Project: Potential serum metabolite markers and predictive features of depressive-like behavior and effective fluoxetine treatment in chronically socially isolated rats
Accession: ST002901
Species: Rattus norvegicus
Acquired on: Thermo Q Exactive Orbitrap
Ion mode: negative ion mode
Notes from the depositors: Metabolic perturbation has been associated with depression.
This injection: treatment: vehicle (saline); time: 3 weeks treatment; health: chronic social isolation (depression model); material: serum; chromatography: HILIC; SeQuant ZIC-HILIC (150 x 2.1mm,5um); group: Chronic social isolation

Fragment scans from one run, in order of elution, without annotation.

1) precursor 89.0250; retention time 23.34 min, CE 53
Ion m/z | rel_int
:-: | :-:
71.014 | 3
87.009 | 2
89.025 | 100

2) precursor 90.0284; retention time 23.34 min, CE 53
Ion m/z | rel_int
:-: | :-:
60.457 | 6
62.512 | 5
63.975 | 6
69.585 | 5
72.653 | 5
90.028 | 100

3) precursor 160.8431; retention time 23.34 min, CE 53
Ion m/z | rel_int
:-: | :-:
50.157 | 11
54.022 | 11
54.029 | 11
73.399 | 12
79.324 | 15
132.539 | 14
160.843 | 100

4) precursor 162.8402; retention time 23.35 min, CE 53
Ion m/z | rel_int
:-: | :-:
56.258 | 11
66.662 | 11
75.147 | 14
78.602 | 11
93.341 | 13
103.178 | 13
140.959 | 12
162.840 | 100

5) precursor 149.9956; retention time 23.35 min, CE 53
Ion m/z | rel_int
:-: | :-:
71.013 | 79
83.329 | 78
115.862 | 100

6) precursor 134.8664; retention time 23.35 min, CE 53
Ion m/z | rel_int
:-: | :-:
65.994 | 9
71.152 | 8
74.511 | 8
81.304 | 9
83.331 | 9
89.060 | 9
111.605 | 10
134.867 | 100

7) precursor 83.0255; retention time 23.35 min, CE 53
Ion m/z | rel_int
:-: | :-:
62.018 | 51
67.079 | 60
69.609 | 59
79.591 | 50
83.026 | 100

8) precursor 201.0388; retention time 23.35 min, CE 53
Ion m/z | rel_int
:-: | :-:
56.834 | 74
61.847 | 71
73.282 | 90
84.380 | 94
102.509 | 84
108.185 | 100
121.228 | 91
151.000 | 89

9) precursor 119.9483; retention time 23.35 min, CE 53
Ion m/z | rel_int
:-: | :-:
61.024 | 16
61.988 | 100
69.908 | 18
82.907 | 19
97.915 | 22

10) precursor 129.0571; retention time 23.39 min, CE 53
Ion m/z | rel_int
:-: | :-:
56.613 | 59
59.905 | 78
84.944 | 100

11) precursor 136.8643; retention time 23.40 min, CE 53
Ion m/z | rel_int
:-: | :-:
56.795 | 21
60.003 | 24
63.779 | 23
65.471 | 23
70.587 | 22
78.402 | 26
90.738 | 26
93.036 | 100
96.620 | 27
136.864 | 92

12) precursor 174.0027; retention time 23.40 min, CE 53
Ion m/z | rel_int
:-: | :-:
50.201 | 6
53.215 | 6
55.939 | 6
61.988 | 100
83.348 | 7
114.619 | 7
134.372 | 7
148.588 | 8
152.241 | 7
153.777 | 7
167.661 | 7
